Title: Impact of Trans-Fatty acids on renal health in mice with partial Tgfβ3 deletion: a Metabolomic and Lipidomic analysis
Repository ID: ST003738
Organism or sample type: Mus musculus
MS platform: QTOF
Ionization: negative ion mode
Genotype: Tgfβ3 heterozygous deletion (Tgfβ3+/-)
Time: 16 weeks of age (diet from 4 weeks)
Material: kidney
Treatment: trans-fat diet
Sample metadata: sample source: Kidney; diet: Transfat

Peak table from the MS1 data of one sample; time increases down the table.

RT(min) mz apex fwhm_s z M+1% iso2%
13.10 294.182 8.9e2 157 - - -
13.12 841.523 1.9e3 20 1 67 -
13.12 832.546 1.8e3 39 - - -
13.12 340.985 1.2e3 305 - - -
13.12 145.897 9.6e2 50 - - -
13.13 473.400 1.5e3 57 - - -
13.15 1047.937 1.2e3 421 - - -
13.15 916.529 9.6e2 34 - - -
13.17 255.942 1.3e3 135 - - -
13.18 721.495 1.1e3 37 - - -
13.25 806.542 1.1e3 20 - - -
13.27 868.533 1.9e3 42 - - -
13.27 393.172 1.0e3 372 - - -
13.28 189.932 9.1e2 31 - - -
13.30 352.860 2.1e3 64 - - -
13.30 689.496 1.7e3 26 1 37 -
13.30 898.559 1.6e3 24 - - -
13.32 854.495 1.2e3 28 1 68 -
13.35 130.943 1.1e3 131 - - -
13.35 292.985 1.0e3 17 - - -
13.37 218.868 1.2e3 42 - - -
13.37 899.562 9.5e2 26 - - -
13.37 376.946 8.9e2 11 - - -
13.38 751.583 1.5e3 18 - - -
13.38 873.158 1.3e3 105 - - -
13.38 300.936 9.1e2 223 - - -
13.40 895.597 1.2e3 14 - - -
13.40 877.544 9.6e2 15 - - -
13.42 942.546 9.2e2 25 - - -
13.43 661.369 1.5e3 13 1 53 70
13.43 341.109 1.1e3 82 - - -
13.43 679.431 1.0e3 12 - - -
13.45 664.448 2.3e3 12 1 38 68
13.47 650.498 2.0e3 12 1 50 -
13.47 652.475 1.8e3 11 - - -
13.47 869.537 1.1e3 54 - - -
13.48 749.415 9.3e2 13 - - -
13.50 820.548 1.2e3 27 - - -
13.50 444.021 9.9e2 258 - - -
13.50 326.904 9.6e2 221 - - -
